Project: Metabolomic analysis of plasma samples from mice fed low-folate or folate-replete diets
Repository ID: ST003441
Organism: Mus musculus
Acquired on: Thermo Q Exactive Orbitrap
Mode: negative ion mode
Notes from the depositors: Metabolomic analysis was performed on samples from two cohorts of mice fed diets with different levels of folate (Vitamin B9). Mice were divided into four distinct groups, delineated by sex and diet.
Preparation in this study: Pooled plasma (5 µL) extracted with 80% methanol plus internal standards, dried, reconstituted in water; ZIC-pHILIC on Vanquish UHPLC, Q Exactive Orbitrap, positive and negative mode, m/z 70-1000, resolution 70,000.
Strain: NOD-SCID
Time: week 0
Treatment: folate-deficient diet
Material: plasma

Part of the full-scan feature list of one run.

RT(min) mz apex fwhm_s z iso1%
8.50 807.200 1.3e5 13 - -
8.50 807.473 6.8e4 21 - -
8.50 194.986 4.4e4 5 - -
8.50 219.779 4.4e4 7 - -
8.52 236.963 3.4e5 11 - -
8.52 238.961 3.1e5 11 - -
8.52 199.805 2.4e5 12 - -
8.52 239.115 1.6e5 9 - -
8.52 314.849 7.7e4 8 - -
8.52 194.997 4.7e4 12 - -
8.52 304.708 4.3e4 14 - -
8.54 220.776 2.0e5 11 - -
8.54 193.014 1.7e5 12 - -
8.54 292.005 1.3e5 13 - -
8.54 173.829 1.2e5 15 - -
8.54 887.822 1.2e5 6 - -
8.54 888.123 1.2e5 9 - -
8.54 290.007 1.2e5 13 - -
8.54 356.859 9.4e4 8 - -
8.54 246.099 9.2e4 8 - -
8.54 260.114 8.3e4 11 - -
8.54 308.707 7.5e4 13 - -
8.54 288.993 7.1e4 13 - -
8.54 111.009 7.0e4 12 - -
8.54 290.991 6.5e4 12 - -
8.54 807.019 6.5e4 6 - -
8.54 293.055 6.4e4 8 - -
8.54 694.093 6.2e4 12 - -
8.54 232.083 5.9e4 8 - -
8.54 696.091 5.6e4 6 - -
8.54 888.321 5.6e4 22 - -
8.54 283.019 4.6e4 5 - -
8.54 357.860 4.4e4 6 - -
8.54 286.094 4.3e4 8 - -
8.56 182.825 5.5e5 8 - -
8.56 184.823 3.0e5 8 - -
8.56 180.827 2.8e5 9 - -
8.56 143.072 2.0e5 8 - -
8.56 374.869 1.5e5 9 1 38
8.56 253.884 1.4e5 9 - -
